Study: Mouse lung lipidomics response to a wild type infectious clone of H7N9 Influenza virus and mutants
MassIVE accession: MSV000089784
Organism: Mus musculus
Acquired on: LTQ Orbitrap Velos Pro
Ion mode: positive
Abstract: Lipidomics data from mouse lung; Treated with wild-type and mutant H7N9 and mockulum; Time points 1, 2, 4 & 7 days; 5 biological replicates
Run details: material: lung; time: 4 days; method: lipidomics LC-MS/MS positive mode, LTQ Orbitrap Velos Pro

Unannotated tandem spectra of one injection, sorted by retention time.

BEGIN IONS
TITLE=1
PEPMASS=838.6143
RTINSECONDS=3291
183.9740 100
184.9817 18
653.6118 11
756.5923 7
END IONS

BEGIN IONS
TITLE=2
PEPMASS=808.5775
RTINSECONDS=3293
184.0084 10
625.6072 19
749.5656 100
END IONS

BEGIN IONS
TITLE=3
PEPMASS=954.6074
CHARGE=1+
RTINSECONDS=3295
264.2842 34
283.3264 13
332.0002 16
346.1796 14
372.2026 26
519.5258 15
609.7670 23
612.6815 57
630.7792 33
744.6265 27
760.8069 17
826.6798 12
898.7867 12
910.7706 20
918.8289 14
922.7770 14
924.6274 15
936.8538 100
END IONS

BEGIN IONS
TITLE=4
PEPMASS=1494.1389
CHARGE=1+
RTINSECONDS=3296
733.8651 5
734.6240 89
748.6447 13
760.6368 100
774.6652 15
917.6837 5
943.7156 6
1435.2684 7
END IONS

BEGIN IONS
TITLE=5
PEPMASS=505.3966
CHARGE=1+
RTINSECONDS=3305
184.0723 8
266.2808 15
281.0685 9
283.0732 18
401.0421 7
417.1267 6
441.3320 6
445.3911 16
446.3383 15
447.4068 53
449.1833 8
459.3951 7
460.2261 56
469.4845 14
486.9502 31
487.5971 100
488.5271 23
496.5852 8
END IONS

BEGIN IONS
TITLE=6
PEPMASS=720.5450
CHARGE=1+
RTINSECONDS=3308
184.0201 74
551.5440 45
577.5692 11
578.6122 13
579.5809 100
END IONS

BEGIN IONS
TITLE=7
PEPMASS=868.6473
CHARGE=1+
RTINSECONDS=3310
502.4193 5
683.7198 100
727.7609 9
780.3596 5
783.7684 8
808.6665 11
809.5995 18
810.7325 81
850.7272 15
END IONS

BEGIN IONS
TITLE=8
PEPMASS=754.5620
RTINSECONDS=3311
364.2560 71
365.2382 100
366.2587 52
389.2856 23
390.3110 50
391.2987 37
571.4924 12
613.5938 25
694.7401 7
695.5278 81
736.6173 46
END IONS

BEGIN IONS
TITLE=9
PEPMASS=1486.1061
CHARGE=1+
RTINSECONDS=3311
550.5110 21
565.4919 15
678.6570 18
734.7288 50
735.7633 67
736.6260 91
737.7509 20
748.7067 22
749.7251 43
750.6317 64
751.7484 70
752.7802 100
765.5509 18
766.6235 31
935.6689 25
1180.1350 12
1229.0504 13
1468.3148 20
END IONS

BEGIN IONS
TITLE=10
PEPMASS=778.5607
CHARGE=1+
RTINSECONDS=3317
184.0723 100
185.0759 13
186.0766 6
295.3168 7
385.2691 5
386.2759 11
387.2769 6
389.3053 5
END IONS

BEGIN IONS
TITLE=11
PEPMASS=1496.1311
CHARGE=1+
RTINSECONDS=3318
734.6512 59
735.6365 71
736.5878 46
748.6495 14
749.7026 10
750.6133 6
760.6488 52
761.6155 100
762.6213 60
774.6046 12
775.6515 16
776.6785 14
918.7017 7
919.5648 4
944.7186 5
945.8381 5
1437.2610 13
END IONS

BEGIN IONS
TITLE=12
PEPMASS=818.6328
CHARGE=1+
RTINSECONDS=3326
184.0168 26
633.5906 59
676.5864 4
677.5880 37
758.6401 6
759.5820 19
760.6271 100
775.5259 6
800.6165 14
END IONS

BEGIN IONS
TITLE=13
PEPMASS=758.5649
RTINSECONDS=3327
184.0371 100
294.2780 18
574.5519 9
697.5963 7
698.5547 72
699.5256 34
END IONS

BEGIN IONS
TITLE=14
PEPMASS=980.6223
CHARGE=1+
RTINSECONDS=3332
311.3474 21
341.1022 14
353.1841 13
429.1586 27
503.1975 15
623.6115 47
641.7556 16
645.7608 12
750.6685 14
762.6228 14
786.8502 18
901.8682 13
917.9507 15
921.7867 17
936.9324 37
944.7102 15
948.9664 16
962.7764 100
END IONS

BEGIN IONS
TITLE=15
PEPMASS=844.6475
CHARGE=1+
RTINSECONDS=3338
184.0214 14
605.6469 8
658.7249 7
659.7583 100
661.9289 10
703.7783 21
746.6528 7
784.5577 12
785.6877 12
786.6954 97
788.2616 5
826.6716 22
END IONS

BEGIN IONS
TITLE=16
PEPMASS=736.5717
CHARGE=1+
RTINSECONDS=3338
184.0722 100
185.0758 25
186.0766 10
END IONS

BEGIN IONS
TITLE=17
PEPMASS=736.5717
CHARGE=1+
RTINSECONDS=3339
184.0260 100
185.0432 28
186.0224 11
END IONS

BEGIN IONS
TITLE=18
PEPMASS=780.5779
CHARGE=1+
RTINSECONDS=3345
104.1065 10
146.9809 36
184.0721 100
389.3029 13
390.3060 21
391.3096 16
575.4997 14
597.4802 26
721.4672 5
END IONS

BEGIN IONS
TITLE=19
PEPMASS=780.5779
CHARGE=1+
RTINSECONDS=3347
183.9999 4
389.3315 18
390.2899 85
391.2859 100
392.2736 41
393.2327 4
394.3062 5
597.5859 5
639.5969 25
721.5389 30
761.6156 7
762.6163 33
END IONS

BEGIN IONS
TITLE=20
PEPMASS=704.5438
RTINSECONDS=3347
184.0723 100
185.0760 10
313.2723 8
314.2755 12
315.2786 7
339.2881 39
340.2914 65
341.2940 44
364.2593 8
365.2628 11
366.2658 6
END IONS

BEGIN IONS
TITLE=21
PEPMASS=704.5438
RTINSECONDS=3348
184.0382 17
339.3170 16
340.3077 29
341.3075 19
364.3032 69
365.2749 100
366.2514 59
390.2997 13
391.2910 21
392.2913 14
686.6221 43
END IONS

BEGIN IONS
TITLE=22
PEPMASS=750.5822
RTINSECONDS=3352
184.0722 100
185.0758 25
186.0765 10
END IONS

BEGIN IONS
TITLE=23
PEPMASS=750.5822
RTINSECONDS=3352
183.9732 78
184.9888 20
186.0556 10
361.2745 17
364.2258 100
365.2147 6
387.2818 40
390.2811 79
392.2219 7
609.5460 14
626.5254 26
691.5790 5
707.6152 8
732.5825 37
END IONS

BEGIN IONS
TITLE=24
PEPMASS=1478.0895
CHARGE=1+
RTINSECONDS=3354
718.5889 98
732.7528 19
734.7006 12
744.6472 23
758.8427 7
759.7620 6
760.6484 100
774.7648 18
901.7365 10
917.5817 5
943.8716 7
1445.8496 4
END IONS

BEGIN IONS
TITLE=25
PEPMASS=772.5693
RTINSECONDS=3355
184.0145 19
603.6854 5
629.6415 9
630.7499 17
631.6040 100
632.3379 5
712.5791 14
713.5454 17
729.5251 6
END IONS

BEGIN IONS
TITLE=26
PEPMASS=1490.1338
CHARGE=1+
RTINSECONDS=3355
146.9814 10
176.1447 7
184.0721 100
222.0284 7
274.8095 8
315.8626 8
349.8022 6
422.7002 7
522.8988 7
551.5138 8
573.4802 8
602.8979 6
697.4760 12
726.2747 7
755.7181 7
776.0612 7
1240.1083 7
1298.0203 27
END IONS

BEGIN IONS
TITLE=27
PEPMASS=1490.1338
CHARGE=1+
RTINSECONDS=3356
573.6236 9
697.6357 22
704.6555 6
718.7064 5
732.6180 4
748.7793 5
756.5992 100
758.7870 10
760.6567 12
786.6661 9
787.7905 7
788.6545 9
969.8854 5
970.9469 6
END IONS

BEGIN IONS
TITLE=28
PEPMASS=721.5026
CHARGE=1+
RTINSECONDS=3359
184.0720 100
185.0758 24
186.0766 19
551.3183 4
END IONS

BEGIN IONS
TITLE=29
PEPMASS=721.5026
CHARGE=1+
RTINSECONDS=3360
183.9869 100
185.0038 35
185.9444 9
364.4341 9
547.5606 6
553.6267 13
580.8278 6
581.6016 11
603.6278 6
659.8916 8
661.4340 4
662.6975 7
663.4943 47
677.5798 17
679.5573 17
704.7264 12
705.6350 10
END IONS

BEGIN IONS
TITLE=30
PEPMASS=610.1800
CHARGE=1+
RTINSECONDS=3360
149.0442 17
221.0833 28
239.0937 13
266.9977 5
281.0499 15
285.0083 31
299.0604 20
344.9749 5
355.0681 100
400.9829 12
415.0348 9
418.9935 7
END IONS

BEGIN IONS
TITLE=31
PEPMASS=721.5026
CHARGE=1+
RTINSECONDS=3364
184.0721 100
185.0757 21
186.0762 14
END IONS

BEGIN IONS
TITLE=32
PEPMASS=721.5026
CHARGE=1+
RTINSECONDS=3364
184.0913 100
185.0697 30
186.1082 13
187.0464 5
479.5027 6
480.4688 4
548.7113 4
552.5999 16
579.6431 5
580.6493 12
597.6091 4
602.0623 4
703.7163 5
END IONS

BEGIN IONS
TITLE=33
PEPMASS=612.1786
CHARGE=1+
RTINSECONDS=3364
149.0439 26
221.0828 33
222.0840 9
223.0792 13
239.0932 14
281.0495 14
283.0467 10
285.0079 27
286.0080 12
287.0051 20
299.0599 18
300.0600 8
301.0569 15
355.0677 61
356.0685 42
357.0655 100
402.9799 16
417.0318 11
END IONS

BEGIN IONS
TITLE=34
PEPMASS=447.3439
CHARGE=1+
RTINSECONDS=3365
85.1220 16
99.1313 14
141.0765 70
148.9469 6
289.1076 100
307.2196 31
END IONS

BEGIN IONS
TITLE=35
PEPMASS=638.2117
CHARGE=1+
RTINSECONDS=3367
184.0481 21
253.2607 21
283.2694 59
305.3607 42
309.3291 34
311.3809 32
355.0981 42
381.3723 23
429.0888 50
497.4844 22
519.1414 39
575.6140 47
581.4084 100
582.3685 50
592.9104 29
619.6061 81
620.5456 76
621.4099 39
END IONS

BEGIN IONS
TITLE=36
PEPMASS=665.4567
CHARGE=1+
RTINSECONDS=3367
440.2039 10
441.2077 12
495.2632 13
496.2666 69
497.2697 100
552.3282 35
553.3323 77
609.3935 26
END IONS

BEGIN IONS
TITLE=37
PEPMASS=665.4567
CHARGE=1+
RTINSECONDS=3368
552.4394 7
553.3945 14
608.5880 28
609.4327 100
610.1750 5
END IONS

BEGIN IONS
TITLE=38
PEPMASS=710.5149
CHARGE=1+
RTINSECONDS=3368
292.2984 17
495.2640 9
496.2664 41
497.2696 49
551.3253 8
552.3290 58
553.3322 100
608.3912 26
609.3941 80
665.4570 23
END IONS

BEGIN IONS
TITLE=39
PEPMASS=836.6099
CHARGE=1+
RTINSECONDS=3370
184.0363 84
651.6205 100
776.6385 15
777.6642 6
778.6846 5
END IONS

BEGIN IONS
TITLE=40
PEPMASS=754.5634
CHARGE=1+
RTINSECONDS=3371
361.2959 11
362.3136 19
363.3159 12
364.2900 10
365.3180 14
366.3023 6
390.3873 7
391.3849 5
392.3380 47
393.3381 71
394.3297 40
613.6494 100
695.5477 7
735.6652 5
736.6757 29
END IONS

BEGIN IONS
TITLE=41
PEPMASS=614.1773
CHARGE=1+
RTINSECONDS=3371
149.0441 23
151.0407 12
221.0832 20
222.0830 10
223.0798 23
241.0906 10
283.0469 14
285.0085 14
287.0051 30
288.0055 10
301.0577 20
355.0679 20
356.0688 27
357.0658 100
358.0665 42
359.0634 59
402.9792 10
404.9775 12
END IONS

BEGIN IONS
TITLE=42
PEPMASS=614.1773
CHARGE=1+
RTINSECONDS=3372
223.0377 5
283.0256 6
355.0643 16
356.0880 28
357.0500 100
358.0448 51
359.0624 72
373.1056 6
375.1006 4
581.1280 13
596.9888 8
END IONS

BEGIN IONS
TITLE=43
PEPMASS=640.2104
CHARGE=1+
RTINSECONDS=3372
149.1081 15
255.2033 17
283.2708 47
289.2505 24
307.2511 26
308.3267 18
311.1675 32
355.1555 19
355.9553 16
357.1043 30
372.3188 16
508.3196 23
521.1262 16
576.9150 27
577.7473 19
582.5918 25
621.5628 30
622.7609 100
END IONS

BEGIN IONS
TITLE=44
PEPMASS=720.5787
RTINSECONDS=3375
184.0371 100
185.0427 24
186.0877 8
480.4656 5
579.6791 12
END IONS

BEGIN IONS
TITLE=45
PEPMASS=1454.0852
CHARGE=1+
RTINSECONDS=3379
718.7107 18
719.6825 55
720.6984 100
721.6929 47
733.7919 9
734.7714 76
735.6838 80
736.7074 74
737.6716 51
748.6687 11
749.8115 22
750.6855 10
751.7650 13
806.5273 9
918.4794 13
919.7806 12
1336.8463 7
1396.1277 16
END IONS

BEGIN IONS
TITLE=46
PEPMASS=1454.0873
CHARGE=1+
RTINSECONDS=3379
718.7631 52
719.6750 84
720.7097 50
732.7135 8
733.8647 13
734.6776 85
735.6747 100
736.7146 75
748.8135 15
749.7809 23
750.7546 5
820.9828 5
901.7820 5
902.8774 7
918.8522 14
919.8226 11
1395.0272 9
END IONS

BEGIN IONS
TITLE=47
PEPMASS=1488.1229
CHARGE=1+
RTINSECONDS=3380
718.7449 19
720.4611 9
732.6705 16
733.5919 9
734.7893 7
740.6591 14
744.8018 8
753.6030 9
754.6927 18
768.6492 14
770.7336 100
782.7133 13
1162.0798 7
1232.2896 13
1429.3744 10
1452.2886 8
1458.1729 7
1471.4382 9
END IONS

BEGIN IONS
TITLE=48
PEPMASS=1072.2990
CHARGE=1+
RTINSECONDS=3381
266.9316 9
281.0371 4
282.0219 6
342.0634 5
355.0383 34
356.0496 13
371.1467 12
372.1888 5
429.0903 18
430.1907 18
445.1752 9
446.1750 9
503.1915 18
504.1094 17
577.6658 8
1037.7162 36
1038.3992 100
1055.1166 5
END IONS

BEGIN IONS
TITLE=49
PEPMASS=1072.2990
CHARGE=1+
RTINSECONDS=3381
266.9613 8
281.0234 14
341.0191 15
355.0824 57
371.1006 7
429.0804 34
445.0872 12
503.0957 33
519.2533 4
577.1470 5
1021.1567 5
1037.1974 100
END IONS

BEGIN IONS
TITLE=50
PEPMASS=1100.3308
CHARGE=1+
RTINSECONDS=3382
266.9811 15
281.0637 25
282.0609 14
341.0994 30
342.0727 11
355.0985 100
356.1166 61
371.1610 17
372.1548 13
429.1057 52
430.1848 34
445.1495 21
446.2064 20
498.5086 16
503.0948 41
504.1929 14
1037.7507 16
1038.4387 21
END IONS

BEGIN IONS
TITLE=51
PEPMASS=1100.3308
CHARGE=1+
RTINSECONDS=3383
266.9698 9
281.0104 34
325.0028 8
340.9951 28
355.0633 100
371.1066 22
414.9860 6
429.0888 56
445.1520 27
498.4082 5
503.0883 52
519.2766 7
577.1066 13
1037.1581 39
END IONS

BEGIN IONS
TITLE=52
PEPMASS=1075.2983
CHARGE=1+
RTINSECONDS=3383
281.0696 6
341.2450 5
355.0886 20
356.1957 12
357.1785 7
358.1577 7
373.1277 6
429.2274 11
430.3110 5
431.1404 11
432.2740 8
446.2586 6
503.2120 5
504.2001 7
505.2274 11
1038.9690 6
1040.2562 100
END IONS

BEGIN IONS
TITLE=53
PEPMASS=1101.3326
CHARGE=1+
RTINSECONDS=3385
267.0169 21
281.1607 58
282.0327 23
283.0159 25
342.1016 17
355.0755 59
356.0647 84
357.1057 100
429.1377 73
430.1903 56
431.2147 61
432.0919 30
445.0347 18
503.2390 23
504.2337 30
505.1887 55
1039.2875 20
1040.2970 66
END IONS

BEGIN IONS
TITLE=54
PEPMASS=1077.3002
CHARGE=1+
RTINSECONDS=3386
269.0330 5
283.0682 6
355.1103 9
356.1098 9
357.0731 12
358.1218 7
430.0992 5
431.1763 8
432.1283 8
433.1484 5
447.1786 6
505.1753 9
506.1458 11
507.1805 4
1026.1021 8
1040.4409 8
1042.1443 100
END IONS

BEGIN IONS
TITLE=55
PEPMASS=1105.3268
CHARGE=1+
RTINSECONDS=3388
283.1030 76
343.0511 41
355.1188 100
356.1954 68
357.1239 82
358.1378 72
371.0861 46
429.2061 50
430.3304 34
431.2497 54
432.3018 31
433.1165 28
434.1705 47
447.1415 37
505.3069 47
506.1802 30
735.8636 30
1042.4115 85
END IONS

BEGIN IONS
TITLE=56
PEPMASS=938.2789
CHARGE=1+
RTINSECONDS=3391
280.9267 13
312.1215 11
333.2826 17
341.0596 20
355.1833 49
371.1158 10
429.1883 100
445.3763 14
502.4935 12
581.4208 10
672.8889 12
728.2821 12
805.7318 10
861.5853 11
889.2433 71
903.4576 57
919.8538 27
921.2169 20
END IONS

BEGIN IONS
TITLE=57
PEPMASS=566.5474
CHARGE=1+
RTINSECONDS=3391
149.0360 34
184.0719 61
193.1366 42
249.7621 40
255.7605 43
264.2672 100
294.0168 50
299.0865 43
425.3921 39
485.5315 40
485.7062 52
512.4315 43
520.2628 36
551.0629 37
END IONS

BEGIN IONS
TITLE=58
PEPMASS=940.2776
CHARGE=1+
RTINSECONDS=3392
250.2330 13
266.9849 11
283.1295 14
341.1822 27
355.1398 61
356.0219 28
429.2474 33
430.0836 25
431.1783 65
598.6187 14
600.6705 17
615.9540 16
882.5439 14
891.0339 53
897.6254 13
904.7922 12
905.4586 100
922.8663 40
END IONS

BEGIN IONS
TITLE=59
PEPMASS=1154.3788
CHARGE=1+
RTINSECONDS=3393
471.4018 38
500.2841 42
588.8533 100
589.6154 49
697.7079 36
750.7260 41
757.6948 70
761.7079 42
777.7102 45
955.1910 36
970.0771 69
977.8420 45
984.0499 48
1096.3342 44
1107.9337 58
1119.5796 53
1124.1237 47
1137.1399 85
END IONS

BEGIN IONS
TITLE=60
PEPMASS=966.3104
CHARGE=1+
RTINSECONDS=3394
281.0981 12
341.0351 18
355.0956 57
371.1907 16
429.1130 100
445.1832 19
503.1579 13
519.2823 11
873.3960 4
888.5970 8
889.3398 32
903.4133 18
948.0304 7
948.8032 4
END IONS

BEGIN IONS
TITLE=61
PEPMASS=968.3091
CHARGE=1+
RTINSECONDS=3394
266.9744 27
342.0544 15
355.1326 45
356.2054 34
357.1445 37
371.1993 16
372.1913 17
373.1527 16
429.2193 42
430.3806 100
431.1714 56
447.2476 17
505.0574 13
890.6576 21
891.3617 53
904.7881 25
905.4132 35
950.3259 20
END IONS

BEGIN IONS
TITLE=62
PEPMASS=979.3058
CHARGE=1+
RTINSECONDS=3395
255.1880 32
314.9950 52
345.1854 24
347.3624 26
371.6882 62
551.4758 27
561.5848 23
667.6979 33
732.0579 34
735.6538 30
814.6107 43
857.3459 46
901.1732 26
914.9407 32
938.1105 56
943.4503 59
960.9133 100
962.0022 60
END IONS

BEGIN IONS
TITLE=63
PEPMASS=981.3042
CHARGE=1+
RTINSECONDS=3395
281.0358 66
283.3479 34
355.1356 64
370.1985 95
371.2627 39
430.1594 48
503.3191 45
648.7628 40
713.4685 40
748.7250 55
808.7954 47
835.0214 34
848.5374 31
857.8767 50
938.8059 32
949.4353 40
962.8977 93
963.9659 100
END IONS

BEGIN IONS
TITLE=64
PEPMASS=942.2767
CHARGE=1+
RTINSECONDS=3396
355.1087 27
357.1536 20
373.1361 14
429.0739 12
431.0731 15
432.0296 17
507.0309 14
554.6428 11
599.6919 24
617.7909 16
760.7592 11
813.6520 12
879.8260 11
882.6589 14
893.2528 100
907.2599 54
924.1624 20
924.8225 17
END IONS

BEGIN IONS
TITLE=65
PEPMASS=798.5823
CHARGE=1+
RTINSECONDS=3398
184.0024 26
184.9718 5
655.7669 8
656.6550 19
657.6188 100
738.5692 9
739.6106 7
755.5479 34
798.5898 5
END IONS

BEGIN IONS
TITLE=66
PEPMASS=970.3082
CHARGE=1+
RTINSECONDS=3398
269.0097 19
355.0561 19
356.2514 24
357.0994 29
429.2178 38
431.1432 100
432.4355 13
433.1382 30
447.3237 21
507.3338 13
605.6552 17
808.6851 17
891.8445 18
893.3457 59
907.2747 24
934.7317 29
951.9716 20
952.7512 17
END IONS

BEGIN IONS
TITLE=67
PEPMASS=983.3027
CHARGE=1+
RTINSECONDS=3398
345.3237 38
365.2782 30
430.2746 32
536.1190 36
561.4645 25
604.4150 69
666.5597 38
673.8423 48
727.6533 45
734.5564 61
762.8834 27
793.6022 28
800.7169 54
872.8766 25
947.7407 25
957.2668 40
964.8800 100
966.0991 84
END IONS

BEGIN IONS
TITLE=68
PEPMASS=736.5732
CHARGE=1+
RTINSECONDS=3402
184.0722 100
185.0759 24
186.0766 11
END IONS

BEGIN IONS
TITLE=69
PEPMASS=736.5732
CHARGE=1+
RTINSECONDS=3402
183.9821 100
184.9916 29
185.9835 13
END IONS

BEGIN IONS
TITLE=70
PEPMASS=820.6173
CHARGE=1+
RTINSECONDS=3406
183.9830 89
677.6144 7
678.6294 82
679.6262 89
696.6323 7
760.6095 34
761.6245 18
775.8760 12
776.6042 100
777.5631 43
END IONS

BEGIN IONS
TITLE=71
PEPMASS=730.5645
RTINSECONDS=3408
184.0203 5
337.2542 5
338.2690 7
339.2791 8
340.2497 8
341.2834 5
364.2642 11
365.2772 16
366.2644 12
390.2867 19
391.2862 31
392.2834 37
393.3079 30
394.2841 18
589.6250 100
712.6219 24
END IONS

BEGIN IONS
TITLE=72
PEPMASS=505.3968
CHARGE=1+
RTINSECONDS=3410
239.2501 6
281.0802 9
283.0829 26
343.1140 6
364.3571 6
417.2183 6
429.4553 6
445.4141 11
446.2192 7
447.3514 11
459.3229 8
460.4209 52
463.3786 6
469.4499 7
486.5273 8
487.5038 100
488.3099 16
489.0833 5
END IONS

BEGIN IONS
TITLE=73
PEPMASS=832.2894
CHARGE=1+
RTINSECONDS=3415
146.9810 50
184.0722 85
341.3037 7
355.0677 5
627.5315 13
648.5624 10
649.5116 100
773.5001 13
END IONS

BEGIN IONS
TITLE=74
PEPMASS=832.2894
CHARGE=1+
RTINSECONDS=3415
184.0331 4
647.6266 6
649.5931 16
755.1880 5
772.7692 18
773.6097 100
774.3112 5
END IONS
